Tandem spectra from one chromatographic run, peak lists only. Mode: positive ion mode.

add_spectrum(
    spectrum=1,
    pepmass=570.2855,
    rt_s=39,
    peaks=[(116.9687, 115), (195.0363, 983), (570.2848, 1000)]
)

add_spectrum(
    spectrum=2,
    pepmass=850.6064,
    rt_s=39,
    peaks=[(376.2601, 128), (475.3640, 1000), (850.6140, 105)]
)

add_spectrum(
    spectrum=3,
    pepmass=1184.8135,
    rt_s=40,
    peaks=[(434.3125, 1000), (809.5636, 356), (1184.8142, 149)]
)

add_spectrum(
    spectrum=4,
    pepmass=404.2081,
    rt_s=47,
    peaks=[(105.0710, 30), (175.0155, 182), (231.0797, 37), (275.0679, 69), (331.1308, 654), (387.1920, 1000)]
)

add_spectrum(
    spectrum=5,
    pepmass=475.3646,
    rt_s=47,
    peaks=[(59.0634, 32), (100.1139, 72), (376.2579, 758), (475.3647, 1000)]
)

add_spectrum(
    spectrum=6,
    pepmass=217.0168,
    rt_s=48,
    peaks=[(55.0578, 23), (98.9768, 240), (111.0449, 16), (129.0764, 55), (155.0689, 26), (157.0200, 23), (157.0421, 30), (158.0111, 124), (166.0759, 35), (173.0865, 40), (175.9887, 24), (181.1014, 53), (199.1117, 26), (217.0186, 1000)]
)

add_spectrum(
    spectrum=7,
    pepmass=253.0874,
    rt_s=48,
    peaks=[(59.0633, 321), (116.9679, 565), (134.9800, 36), (183.1018, 73), (195.0358, 1000), (197.1224, 34)]
)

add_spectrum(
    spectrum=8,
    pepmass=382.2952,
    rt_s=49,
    peaks=[(161.1309, 111), (175.1145, 174), (189.1262, 120), (207.2133, 126), (287.2429, 267), (301.2459, 165), (311.2398, 278), (319.2620, 313), (329.2430, 438), (347.2048, 196), (347.2533, 874), (347.2698, 158), (365.2650, 301), (382.2924, 1000)]
)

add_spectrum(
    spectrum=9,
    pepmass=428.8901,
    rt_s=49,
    peaks=[(75.0005, 22), (80.9753, 25), (98.9837, 493), (208.9523, 558), (309.1706, 24), (313.1213, 24), (318.9205, 573), (357.2738, 17), (369.1786, 18), (428.8927, 1000)]
)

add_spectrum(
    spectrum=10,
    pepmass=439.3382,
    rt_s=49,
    peaks=[(59.0622, 234), (195.0305, 262), (214.9528, 585), (239.1472, 1000), (240.1523, 364), (256.9619, 677), (289.2281, 239), (305.2521, 246), (321.2513, 337), (338.1722, 345), (385.3164, 368), (403.3268, 471), (421.3235, 867), (439.3443, 885)]
)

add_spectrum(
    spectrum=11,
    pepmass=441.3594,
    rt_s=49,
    peaks=[(59.0623, 53), (135.1142, 53), (195.0471, 127), (281.2509, 115), (370.2817, 44), (377.3532, 177), (387.3241, 619), (387.3443, 45), (405.3378, 1000), (406.2937, 92), (423.3183, 188), (424.2547, 329), (441.3655, 287)]
)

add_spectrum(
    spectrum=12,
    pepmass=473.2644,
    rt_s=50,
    peaks=[(59.0628, 238), (195.0349, 22), (237.0875, 8), (391.1646, 11), (437.3742, 10), (438.3222, 9), (456.2922, 8), (471.7431, 11), (473.2628, 1000)]
)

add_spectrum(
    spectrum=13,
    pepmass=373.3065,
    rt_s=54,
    peaks=[(59.0634, 524), (71.0889, 19), (214.9516, 44), (289.9573, 52), (338.2588, 42), (355.0661, 57), (355.2616, 86), (356.1186, 70), (356.2292, 72), (373.3062, 1000)]
)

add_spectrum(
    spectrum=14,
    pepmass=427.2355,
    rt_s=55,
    peaks=[(59.0630, 370), (232.9772, 22), (373.3055, 21), (391.3114, 87), (409.3391, 48), (427.2371, 1000)]
)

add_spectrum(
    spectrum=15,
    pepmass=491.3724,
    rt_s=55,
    peaks=[(59.0634, 268), (59.0712, 49), (100.1122, 64), (195.0341, 196), (219.0849, 38), (222.9866, 57), (392.2599, 366), (431.1749, 132), (431.3498, 119), (437.3482, 53), (455.3321, 286), (473.3533, 194), (473.3794, 56), (491.3721, 1000)]
)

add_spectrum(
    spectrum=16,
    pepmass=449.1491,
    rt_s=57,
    peaks=[(83.0528, 52), (147.1127, 31), (260.9907, 93), (260.9976, 61), (320.9229, 69), (337.0226, 496), (365.1320, 29), (393.0851, 862), (413.3506, 52), (431.3491, 272), (431.8774, 41), (431.8942, 196), (449.1459, 1000)]
)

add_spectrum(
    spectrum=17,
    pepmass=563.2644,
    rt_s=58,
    peaks=[(59.0623, 143), (195.0418, 16), (317.1969, 9), (335.1990, 9), (485.2940, 23), (503.1479, 19), (503.3071, 124), (507.2050, 9), (521.2974, 9), (521.3212, 19), (527.2953, 9), (527.3576, 11), (545.3159, 9), (563.2656, 1000)]
)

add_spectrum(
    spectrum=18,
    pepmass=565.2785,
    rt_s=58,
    peaks=[(59.0628, 89), (195.0359, 41), (329.0210, 20), (371.0552, 127), (393.0980, 13), (443.3277, 14), (449.1621, 27), (505.2536, 12), (505.3168, 93), (509.2234, 124), (523.3210, 51), (546.9271, 12), (548.4002, 12), (565.2791, 1000)]
)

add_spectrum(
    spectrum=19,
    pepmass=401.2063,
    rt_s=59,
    peaks=[(59.0627, 1000), (239.1383, 80), (240.1262, 36), (289.0690, 88), (296.9529, 152), (341.2335, 45), (383.2766, 34), (383.2905, 34), (384.3080, 34)]
)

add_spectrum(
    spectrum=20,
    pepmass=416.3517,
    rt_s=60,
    peaks=[(98.0936, 7), (175.0250, 10), (199.0666, 13), (227.0464, 12), (237.1122, 7), (255.1950, 16), (299.1564, 20), (319.2828, 20), (336.3032, 15), (343.1311, 103), (356.2167, 9), (399.1922, 142), (399.2547, 48), (416.3514, 1000)]
)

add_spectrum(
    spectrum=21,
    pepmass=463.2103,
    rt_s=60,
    peaks=[(59.0633, 268), (195.0265, 8), (269.2000, 10), (342.0177, 22), (376.2611, 56), (403.1270, 12), (409.2996, 12), (416.3581, 16), (430.0867, 47), (445.3065, 8), (445.3336, 44), (446.1104, 41), (463.2102, 1000)]
)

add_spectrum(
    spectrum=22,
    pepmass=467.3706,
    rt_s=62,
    peaks=[(100.0768, 36), (272.2572, 370), (273.2612, 1000), (403.3596, 44), (413.3444, 64), (431.3546, 120), (449.3591, 71), (467.3694, 71)]
)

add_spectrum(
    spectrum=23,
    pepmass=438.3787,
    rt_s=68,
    peaks=[(89.0605, 108), (133.0862, 224), (177.1168, 56), (239.1477, 1000), (244.2275, 56), (256.9692, 52), (257.9643, 55), (317.9961, 55), (337.2033, 103), (378.1205, 52), (385.3011, 89), (403.3232, 106), (421.3494, 597), (438.3764, 750)]
)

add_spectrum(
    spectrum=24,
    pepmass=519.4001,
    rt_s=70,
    peaks=[(59.0638, 54), (104.1085, 251), (125.0017, 65), (184.0722, 1000), (185.0759, 284), (195.0318, 42), (256.9622, 48), (258.1031, 39), (483.3644, 44), (483.3836, 57), (501.3203, 620), (501.3876, 406), (502.2088, 40), (519.4019, 583)]
)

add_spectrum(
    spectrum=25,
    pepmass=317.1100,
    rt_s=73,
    peaks=[(98.9769, 129), (123.1196, 41), (196.9150, 56), (214.9552, 66), (246.2274, 54), (254.2634, 32), (256.9646, 1000), (264.2433, 72), (274.9766, 102), (282.2126, 40), (282.2502, 261), (299.2778, 35), (300.2247, 35), (300.2606, 221)]
)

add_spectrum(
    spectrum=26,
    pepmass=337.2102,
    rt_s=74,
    peaks=[(59.0630, 1000), (279.0945, 174), (337.2104, 213)]
)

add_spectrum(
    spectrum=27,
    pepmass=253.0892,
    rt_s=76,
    peaks=[(59.0632, 387), (88.9377, 32), (114.9521, 30), (116.9676, 651), (134.9786, 55), (195.0362, 1000), (253.0922, 90)]
)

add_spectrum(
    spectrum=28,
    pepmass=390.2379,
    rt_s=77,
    peaks=[(57.0726, 73), (116.9684, 55), (135.1155, 20), (191.1823, 24), (195.0356, 125), (196.0404, 105), (222.1224, 25), (223.1036, 14), (263.2382, 12), (306.1833, 265), (355.2884, 27), (372.0573, 57), (373.3053, 28), (390.2407, 1000)]
)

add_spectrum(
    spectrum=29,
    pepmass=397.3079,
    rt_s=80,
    peaks=[(59.0630, 428), (101.0605, 175), (149.0224, 369), (150.0264, 190), (174.9269, 77), (216.9447, 57), (256.9548, 31), (256.9729, 155), (314.9973, 34), (332.2838, 106), (337.2068, 213), (339.1846, 143), (380.3105, 113), (397.3026, 1000)]
)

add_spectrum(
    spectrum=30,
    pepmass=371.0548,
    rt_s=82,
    peaks=[(59.0639, 418), (83.0489, 100), (116.9701, 575), (147.1165, 215), (159.0196, 603), (195.0369, 1000), (215.0879, 250), (267.0074, 156), (268.2630, 134), (268.9517, 130), (311.0092, 253), (329.0254, 198), (353.0378, 115), (371.0528, 894)]
)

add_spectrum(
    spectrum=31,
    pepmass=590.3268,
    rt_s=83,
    peaks=[(89.0614, 61), (104.1085, 66), (133.0889, 96), (146.9821, 61), (177.1117, 79), (209.1125, 68), (247.2067, 85), (291.2276, 351), (335.2608, 73), (447.2543, 151), (531.2446, 587), (573.3959, 860), (573.4289, 78), (590.3182, 1000)]
)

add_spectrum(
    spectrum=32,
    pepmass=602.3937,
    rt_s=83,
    peaks=[(104.1079, 39), (184.0737, 107), (526.3278, 80), (544.3358, 1000), (602.3889, 81)]
)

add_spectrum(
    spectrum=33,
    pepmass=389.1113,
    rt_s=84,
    peaks=[(116.9688, 265), (134.9792, 37), (195.0360, 1000), (207.0318, 33), (223.0647, 40), (281.0504, 32), (371.0549, 218)]
)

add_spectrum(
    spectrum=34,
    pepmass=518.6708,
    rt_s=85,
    peaks=[(104.1090, 470), (184.0728, 1000), (195.0313, 187), (281.2370, 225), (455.1721, 733), (455.1966, 375), (455.3061, 215), (459.2417, 377), (459.2688, 215), (500.3043, 262), (500.3803, 824), (501.3236, 300), (501.4159, 375), (502.3299, 263)]
)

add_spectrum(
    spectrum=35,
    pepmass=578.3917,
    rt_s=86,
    peaks=[(184.0735, 107), (451.1627, 51), (502.3257, 60), (520.3367, 1000), (561.2729, 41), (578.3894, 115)]
)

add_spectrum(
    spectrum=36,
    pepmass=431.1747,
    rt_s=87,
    peaks=[(116.9665, 36), (147.1202, 35), (195.0361, 187), (223.0534, 55), (237.0831, 262), (243.0211, 38), (271.2068, 22), (279.1132, 19), (319.0537, 42), (335.1691, 30), (375.1102, 98), (413.3233, 27), (414.2995, 21), (431.1758, 1000)]
)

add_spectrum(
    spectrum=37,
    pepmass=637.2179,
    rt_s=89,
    peaks=[(59.0627, 143), (195.0354, 31), (217.0141, 33), (443.2357, 36), (443.3104, 65), (517.3486, 36), (533.1913, 33), (559.3758, 148), (576.1755, 32), (577.2643, 32), (577.3798, 385), (619.0081, 46), (620.4450, 52), (637.2172, 1000)]
)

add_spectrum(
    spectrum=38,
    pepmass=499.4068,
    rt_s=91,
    peaks=[(59.0634, 328), (184.0735, 852), (185.0778, 511), (186.0779, 743), (187.0814, 168), (195.0363, 319), (373.9695, 126), (418.3839, 84), (446.3715, 89), (481.2974, 121), (481.3463, 121), (482.2607, 105), (482.3839, 232), (499.4052, 1000)]
)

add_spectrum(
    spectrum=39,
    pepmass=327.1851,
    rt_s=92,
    peaks=[(98.9806, 61), (100.1145, 37), (152.0634, 111), (153.0684, 64), (168.0542, 52), (174.9910, 106), (197.0816, 48), (215.0243, 117), (228.0968, 43), (251.0482, 45), (267.1635, 1000), (285.1735, 231), (285.1866, 43), (327.1877, 117)]
)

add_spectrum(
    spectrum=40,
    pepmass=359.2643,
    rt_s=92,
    peaks=[(59.0623, 1000), (100.0764, 75), (109.1166, 105), (136.1243, 88), (195.0481, 105), (238.9989, 116), (256.9639, 201), (299.0832, 174), (300.2970, 130), (301.2945, 386), (318.1839, 134), (342.0990, 620), (342.2520, 279), (359.2589, 904)]
)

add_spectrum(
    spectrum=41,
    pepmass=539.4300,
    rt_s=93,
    peaks=[(343.2599, 83), (391.1462, 61), (391.3614, 135), (405.3680, 72), (467.3943, 149), (468.3908, 113), (485.3884, 75), (485.4066, 78), (486.3987, 119), (503.4050, 359), (504.4113, 449), (521.4193, 1000), (522.4228, 158), (539.4268, 434)]
)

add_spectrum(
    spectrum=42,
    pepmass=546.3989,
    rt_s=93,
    peaks=[(86.0970, 35), (104.1079, 152), (125.0001, 41), (133.0863, 68), (165.0912, 39), (177.1117, 44), (184.0734, 1000), (247.2048, 67), (291.2310, 113), (335.2579, 52), (403.2328, 154), (528.3459, 279), (529.3704, 653)]
)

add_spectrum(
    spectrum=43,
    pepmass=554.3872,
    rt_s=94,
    peaks=[(184.0727, 451), (496.3385, 1000), (501.3850, 42), (519.3981, 129), (537.4066, 100), (554.3923, 181)]
)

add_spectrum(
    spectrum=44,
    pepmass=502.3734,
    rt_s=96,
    peaks=[(89.0605, 32), (121.0644, 28), (133.0857, 43), (165.0910, 38), (177.1108, 27), (209.1176, 24), (247.2060, 42), (291.2318, 79), (335.2592, 17), (359.2050, 170), (361.2725, 22), (443.2711, 34), (485.3464, 497), (502.3682, 1000)]
)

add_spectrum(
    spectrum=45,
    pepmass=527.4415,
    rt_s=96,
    peaks=[(59.0627, 253), (89.0631, 10), (133.0851, 19), (300.2910, 17), (327.1987, 43), (328.2048, 41), (467.1379, 11), (468.2600, 9), (491.3128, 16), (492.3762, 12), (497.7763, 9), (507.3458, 11), (510.4072, 27), (527.4389, 1000)]
)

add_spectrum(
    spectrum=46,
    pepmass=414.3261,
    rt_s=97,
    peaks=[(89.0603, 74), (121.0642, 113), (133.0840, 42), (165.0915, 128), (209.1162, 76), (247.2090, 29), (271.1535, 727), (285.1724, 28), (291.2282, 49), (294.0164, 46), (397.2950, 855), (414.3307, 1000)]
)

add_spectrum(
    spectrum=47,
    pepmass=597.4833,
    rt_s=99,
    peaks=[(59.0637, 161), (104.1087, 102), (420.1917, 37), (475.2178, 53), (476.2130, 59), (479.2654, 46), (496.3348, 76), (497.3506, 68), (498.3441, 144), (513.1943, 58), (518.3271, 68), (534.3080, 38), (535.2947, 390), (597.4779, 1000)]
)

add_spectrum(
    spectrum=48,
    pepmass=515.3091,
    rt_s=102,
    peaks=[(104.1070, 118), (162.9469, 16), (184.0730, 18), (295.1939, 12), (313.2730, 29), (346.0188, 13), (419.1849, 23), (419.2596, 33), (431.1845, 34), (475.2160, 21), (478.2522, 29), (478.3294, 114), (485.7776, 38), (515.3148, 1000)]
)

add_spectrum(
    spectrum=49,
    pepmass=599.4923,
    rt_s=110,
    peaks=[(59.0626, 127), (104.1105, 5), (195.0387, 7), (300.2914, 24), (485.2711, 6), (541.1371, 8), (541.3785, 7), (564.4335, 9), (581.3441, 12), (582.4420, 21), (582.4877, 6), (599.4950, 1000)]
)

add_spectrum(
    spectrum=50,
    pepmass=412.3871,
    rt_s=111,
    peaks=[(59.0628, 903), (100.1118, 189), (149.0217, 109), (217.0146, 248), (218.0210, 234), (232.9860, 253), (293.0040, 323), (293.1819, 123), (352.0426, 89), (359.3004, 134), (377.2984, 187), (395.3188, 264), (395.3893, 197), (412.3894, 1000)]
)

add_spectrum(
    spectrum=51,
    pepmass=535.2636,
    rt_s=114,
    peaks=[(59.0635, 295), (195.0358, 159), (255.1597, 110), (256.9646, 142), (285.1601, 47), (319.1942, 74), (341.2527, 68), (475.1928, 231), (477.1708, 121), (477.3473, 60), (518.2394, 105), (518.2584, 340), (518.3040, 63), (535.2676, 1000)]
)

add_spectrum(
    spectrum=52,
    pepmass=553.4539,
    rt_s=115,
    peaks=[(59.0629, 305), (95.0885, 49), (184.0697, 90), (359.2471, 95), (490.4298, 37), (493.3220, 37), (495.3444, 74), (497.0893, 260), (553.4589, 1000)]
)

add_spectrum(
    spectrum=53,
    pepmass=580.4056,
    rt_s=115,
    peaks=[(184.0735, 156), (504.3387, 59), (522.3536, 1000), (580.4059, 133)]
)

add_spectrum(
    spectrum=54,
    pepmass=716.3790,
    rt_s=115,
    peaks=[(184.0729, 56), (504.3427, 77), (522.3560, 1000), (716.3740, 120)]
)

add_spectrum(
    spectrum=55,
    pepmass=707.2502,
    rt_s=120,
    peaks=[(232.9796, 32), (324.9062, 62), (342.9175, 36), (427.0114, 671), (445.0218, 101), (457.1513, 403), (513.2183, 249), (513.3582, 33), (647.4268, 35), (707.2470, 1000)]
)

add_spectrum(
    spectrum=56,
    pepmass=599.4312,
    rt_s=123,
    peaks=[(59.0640, 205), (104.1106, 105), (179.1057, 55), (184.0723, 199), (217.0220, 60), (219.1755, 150), (319.1952, 1000), (337.2075, 94), (435.1779, 111), (470.2414, 116), (526.3013, 96), (539.3387, 102), (581.3740, 69), (582.4646, 57)]
)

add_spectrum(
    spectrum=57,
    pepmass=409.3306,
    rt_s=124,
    peaks=[(71.0894, 107), (151.0766, 137), (163.0726, 77), (165.0913, 129), (177.0930, 104), (229.1656, 101), (237.1425, 62), (251.1671, 75), (261.1937, 65), (275.2028, 65), (307.2252, 115), (373.3071, 107), (391.3140, 77), (409.3290, 1000)]
)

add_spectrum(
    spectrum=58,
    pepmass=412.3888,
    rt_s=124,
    peaks=[(59.0632, 628), (100.1136, 48), (217.0192, 53), (218.0219, 113), (232.9940, 70), (293.0032, 60), (308.2385, 20), (352.0385, 60), (359.3005, 21), (377.3111, 95), (412.3894, 1000)]
)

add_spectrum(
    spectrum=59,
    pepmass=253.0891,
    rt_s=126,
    peaks=[(59.0634, 368), (116.9685, 643), (134.9799, 43), (195.0365, 1000), (253.0908, 110)]
)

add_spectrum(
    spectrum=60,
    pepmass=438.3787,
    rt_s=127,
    peaks=[(89.0607, 145), (133.0856, 204), (177.1138, 80), (195.1254, 59), (239.1476, 1000), (266.2835, 661), (284.2943, 342), (319.1894, 119), (364.2620, 133), (385.3107, 78), (403.3124, 102), (420.2823, 287), (421.3469, 630), (438.3759, 875)]
)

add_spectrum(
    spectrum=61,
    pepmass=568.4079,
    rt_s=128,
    peaks=[(104.1069, 33), (184.0726, 265), (374.3041, 61), (492.3450, 74), (510.3524, 1000), (533.4526, 32)]
)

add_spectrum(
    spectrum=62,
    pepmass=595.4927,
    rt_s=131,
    peaks=[(133.1021, 66), (184.0748, 61), (279.2329, 62), (375.3611, 89), (405.3737, 306), (435.3478, 145), (447.3856, 100), (498.0927, 77), (535.3110, 73), (541.4508, 94), (559.4738, 671), (560.4775, 294), (577.4819, 1000), (595.4879, 637)]
)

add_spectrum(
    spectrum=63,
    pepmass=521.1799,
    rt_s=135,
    peaks=[(59.0626, 456), (147.1188, 81), (184.0749, 136), (185.0648, 159), (195.0332, 544), (213.0482, 98), (259.0134, 108), (297.2047, 115), (461.3034, 144), (467.3857, 253), (485.3873, 74), (485.4059, 74), (503.3864, 75), (503.4082, 1000)]
)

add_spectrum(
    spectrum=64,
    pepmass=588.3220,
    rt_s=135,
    peaks=[(83.0880, 10), (100.1130, 165), (281.2466, 13), (377.0890, 54), (433.1532, 289), (468.1518, 21), (489.2179, 16), (517.4304, 11), (532.2694, 11), (571.4228, 10), (571.5016, 14), (588.3194, 1000)]
)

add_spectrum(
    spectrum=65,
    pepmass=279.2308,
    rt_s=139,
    peaks=[(98.9754, 583), (121.0283, 53), (149.0232, 1000), (158.9963, 495), (159.0346, 168), (171.0361, 54), (173.0487, 78), (177.0046, 57), (183.0367, 50), (201.0473, 762), (205.0853, 114), (219.0179, 70), (219.0580, 111), (279.2273, 177)]
)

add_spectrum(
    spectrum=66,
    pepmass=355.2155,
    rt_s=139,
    peaks=[(295.1939, 1000), (313.2059, 147), (355.2189, 105)]
)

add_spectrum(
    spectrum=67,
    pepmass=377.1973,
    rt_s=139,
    peaks=[(129.0099, 27), (147.0205, 130), (175.0193, 25), (195.0334, 36), (256.9664, 336), (274.9767, 39), (295.1917, 500), (313.2090, 76), (317.0359, 34), (317.1792, 25), (321.0348, 34), (336.2151, 61), (336.2540, 35), (377.1974, 1000)]
)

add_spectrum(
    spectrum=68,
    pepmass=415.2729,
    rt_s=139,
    peaks=[(295.1945, 1000), (296.1967, 33), (313.2057, 173), (355.2169, 240)]
)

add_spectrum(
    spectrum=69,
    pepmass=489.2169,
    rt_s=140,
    peaks=[(146.8711, 25), (147.0226, 68), (148.8878, 66), (175.0171, 34), (195.0331, 31), (195.0424, 31), (232.9848, 300), (250.9955, 68), (294.9979, 69), (321.0290, 259), (377.0919, 477), (433.1544, 207), (433.1799, 43), (489.2227, 1000)]
)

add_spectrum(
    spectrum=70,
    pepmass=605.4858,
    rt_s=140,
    peaks=[(59.0620, 103), (195.0345, 48), (217.0199, 99), (411.0517, 35), (425.3538, 24), (504.1944, 51), (545.2433, 13), (545.3158, 40), (545.3900, 27), (547.3826, 27), (547.4453, 27), (569.4315, 41), (587.4587, 83), (605.4884, 1000)]
)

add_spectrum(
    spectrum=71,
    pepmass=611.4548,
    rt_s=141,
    peaks=[(279.2328, 116), (280.2372, 101), (295.1952, 1000), (313.2041, 194), (355.2195, 128), (373.2271, 41), (404.3577, 45), (491.2351, 31), (551.4338, 961), (558.4592, 114), (569.4385, 49), (576.4679, 243), (594.4820, 224), (611.4626, 83)]
)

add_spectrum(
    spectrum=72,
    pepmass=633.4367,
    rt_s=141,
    peaks=[(59.0623, 30), (295.1925, 37), (377.1995, 88), (453.1862, 38), (573.4169, 1000), (591.4208, 77), (633.4417, 816)]
)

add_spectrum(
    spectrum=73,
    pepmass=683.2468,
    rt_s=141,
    peaks=[(195.0352, 176), (232.9775, 36), (324.9068, 99), (427.0125, 1000), (445.0224, 177), (489.3654, 104), (683.2491, 997)]
)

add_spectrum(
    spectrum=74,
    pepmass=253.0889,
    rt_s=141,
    peaks=[(59.0627, 354), (116.9677, 586), (134.9781, 51), (195.0359, 1000), (253.0890, 133)]
)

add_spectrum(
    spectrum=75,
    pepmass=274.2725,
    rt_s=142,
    peaks=[(55.0593, 24), (57.0740, 33), (175.1490, 14), (201.0481, 16), (239.1647, 17), (239.1996, 102), (257.0995, 70), (257.2412, 334), (274.2711, 1000)]
)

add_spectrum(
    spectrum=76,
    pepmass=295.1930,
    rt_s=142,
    peaks=[(56.9679, 13), (71.9535, 15), (114.9509, 7), (116.9693, 67), (125.0285, 8), (134.9816, 12), (152.9848, 8), (165.0546, 9), (195.0356, 130), (196.0378, 27), (225.1413, 8), (237.0828, 183), (277.2174, 22), (295.1943, 1000)]
)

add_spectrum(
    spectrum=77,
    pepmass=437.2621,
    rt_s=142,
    peaks=[(59.0634, 177), (180.9767, 67), (195.0352, 76), (295.1956, 488), (313.1992, 46), (313.2158, 73), (336.2281, 107), (355.2117, 68), (364.8525, 33), (373.2288, 42), (377.1960, 1000), (401.3391, 35), (419.3633, 40), (437.2605, 208)]
)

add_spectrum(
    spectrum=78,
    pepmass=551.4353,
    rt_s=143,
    peaks=[(59.0641, 126), (184.0729, 70), (295.1950, 954), (297.8251, 32), (313.2037, 191), (313.2209, 40), (413.3150, 60), (491.2281, 123), (533.4422, 37), (549.6959, 43), (551.4372, 1000)]
)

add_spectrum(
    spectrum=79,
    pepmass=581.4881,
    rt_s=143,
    peaks=[(59.0634, 237), (195.0321, 147), (369.3476, 370), (370.3594, 595), (370.3828, 68), (480.2976, 77), (546.4298, 123), (564.4239, 42), (581.4935, 1000)]
)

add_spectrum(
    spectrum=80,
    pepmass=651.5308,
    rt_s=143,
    peaks=[(59.0627, 120), (184.0719, 319), (185.0738, 63), (395.0461, 16), (395.0797, 44), (457.2952, 24), (457.3237, 34), (489.2195, 76), (521.2266, 13), (547.2693, 58), (593.4786, 34), (607.3756, 20), (607.3913, 14), (651.5309, 1000)]
)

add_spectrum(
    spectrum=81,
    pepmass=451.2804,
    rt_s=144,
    peaks=[(59.0630, 584), (100.1161, 246), (195.0386, 86), (295.1955, 70), (304.8638, 179), (352.3121, 307), (390.9774, 223), (415.3686, 188), (433.3355, 43), (433.3719, 298), (434.2150, 64), (451.2798, 1000)]
)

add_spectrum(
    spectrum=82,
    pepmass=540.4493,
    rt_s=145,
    peaks=[(89.0586, 35), (133.0877, 66), (177.1086, 50), (195.0369, 84), (221.1514, 50), (327.2024, 364), (371.2886, 29), (389.3345, 29), (469.3972, 144), (487.3820, 41), (487.4128, 103), (505.4178, 395), (523.4305, 407), (540.4435, 1000)]
)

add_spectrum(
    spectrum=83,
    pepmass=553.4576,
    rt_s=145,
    peaks=[(59.0626, 184), (195.0366, 29), (455.1353, 15), (512.2149, 141), (517.4732, 63), (553.4562, 1000)]
)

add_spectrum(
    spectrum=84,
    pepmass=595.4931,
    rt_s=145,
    peaks=[(185.1149, 75), (375.3674, 85), (391.3574, 131), (401.1928, 347), (405.3683, 122), (435.3456, 233), (463.3699, 79), (477.3935, 69), (535.1765, 148), (541.4635, 82), (559.4725, 583), (560.4685, 479), (577.4813, 1000), (595.4905, 657)]
)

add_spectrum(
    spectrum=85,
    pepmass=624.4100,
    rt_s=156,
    peaks=[(59.0628, 305), (279.2263, 22), (506.2919, 46), (524.3714, 30), (525.3774, 64), (543.4564, 23), (562.3152, 94), (564.3198, 23), (571.4694, 31), (589.4337, 31), (589.4830, 43), (606.4926, 35), (607.4552, 27), (624.4103, 1000)]
)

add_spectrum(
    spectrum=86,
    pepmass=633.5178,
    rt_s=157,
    peaks=[(59.0632, 160), (195.0368, 13), (337.2030, 15), (353.1977, 48), (355.2148, 18), (439.3078, 11), (515.2351, 46), (534.3568, 13), (573.2866, 26), (597.4468, 13), (615.4279, 14), (615.4534, 12), (631.4303, 11), (633.5145, 1000)]
)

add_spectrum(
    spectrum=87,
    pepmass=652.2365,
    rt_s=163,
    peaks=[(184.0740, 826), (186.0798, 155), (322.1993, 51), (530.1851, 196), (579.2122, 68), (592.4250, 69), (635.2962, 1000), (635.3849, 71), (635.4062, 71), (637.2968, 215), (650.3353, 72)]
)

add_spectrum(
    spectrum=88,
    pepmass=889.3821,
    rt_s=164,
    peaks=[(59.0627, 61), (195.0360, 281), (253.0892, 1000), (695.3593, 312), (889.3828, 246)]
)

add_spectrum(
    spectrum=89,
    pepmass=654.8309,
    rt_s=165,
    peaks=[(337.0236, 61), (393.0860, 57), (469.1176, 32), (525.1798, 169), (526.1826, 64), (581.2421, 574), (582.2460, 272), (637.3039, 1000), (638.3080, 766)]
)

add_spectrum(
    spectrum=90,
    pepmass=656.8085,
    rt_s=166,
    peaks=[(393.0855, 32), (525.1812, 49), (526.1806, 50), (527.1859, 88), (581.2419, 183), (582.2455, 108), (583.2485, 361), (584.2511, 69), (637.3034, 526), (638.3094, 72), (639.3102, 1000), (640.3134, 240), (654.3314, 80), (656.8094, 121)]
)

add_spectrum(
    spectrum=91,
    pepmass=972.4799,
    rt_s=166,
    peaks=[(581.2401, 134), (637.3048, 1000), (654.3303, 238), (972.4825, 174)]
)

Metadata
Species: Homo sapiens
Sample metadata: clinical group: healthy control; method: positive mode QTOF; material: fasted plasma
Data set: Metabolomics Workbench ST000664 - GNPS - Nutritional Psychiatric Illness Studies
